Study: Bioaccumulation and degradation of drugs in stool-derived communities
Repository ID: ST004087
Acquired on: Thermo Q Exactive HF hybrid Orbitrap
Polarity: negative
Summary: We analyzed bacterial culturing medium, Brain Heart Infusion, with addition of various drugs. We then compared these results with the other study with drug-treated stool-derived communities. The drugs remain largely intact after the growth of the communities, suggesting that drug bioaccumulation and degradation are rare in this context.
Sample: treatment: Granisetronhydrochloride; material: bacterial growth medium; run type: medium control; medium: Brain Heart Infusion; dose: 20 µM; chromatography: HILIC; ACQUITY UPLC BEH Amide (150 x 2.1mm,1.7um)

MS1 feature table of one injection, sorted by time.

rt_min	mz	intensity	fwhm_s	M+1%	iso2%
2.21	411.262	2.0e5	3	-	-
2.21	475.254	1.9e5	3	-	-
2.21	134.864	1.9e5	4	-	-
2.21	256.130	1.9e5	3	-	-
2.21	248.104	1.9e5	3	-	-
2.21	241.083	1.8e5	5	-	-
2.21	330.131	1.7e5	5	-	-
2.21	266.129	1.6e5	2	-	-
2.21	233.060	1.5e5	4	-	-
2.21	468.247	1.4e5	5	-	-
2.21	156.865	1.4e5	5	-	-
2.21	241.119	1.4e5	5	-	-
2.21	317.006	1.3e5	6	-	-
2.21	402.118	1.6e6	2	-	-
2.21	96.969	1.5e6	4	-	-
2.21	427.220	1.5e6	2	16	-
2.21	463.197	1.1e6	2	17	31
2.21	177.040	1.0e6	3	-	-
2.21	155.865	1.0e6	5	-	-
2.21	127.025	8.1e5	2	-	-
2.21	687.420	8.1e5	3	37	-
2.21	166.017	5.4e5	2	-	-
2.21	227.033	5.2e5	2	-	-
2.21	407.113	4.8e5	2	-	-
2.21	651.326	4.4e5	2	-	-
2.21	185.165	4.2e5	3	-	-
2.21	164.798	3.3e5	2	-	-
2.21	274.141	3.3e5	3	-	-
2.21	254.151	3.3e5	2	-	-
2.21	285.146	3.2e5	2	-	-
2.21	269.037	3.2e5	2	-	-
2.21	157.862	2.9e5	5	-	-
2.21	255.035	2.8e5	3	-	-
2.21	168.831	2.8e5	2	-	-
2.21	209.934	2.7e5	1	-	-
2.21	256.059	2.1e5	3	-	-
2.21	83.530	2.0e5	3	-	-
2.21	336.133	2.0e5	3	-	-
2.21	408.133	2.0e5	2	-	-
2.21	320.135	1.9e5	3	-	-
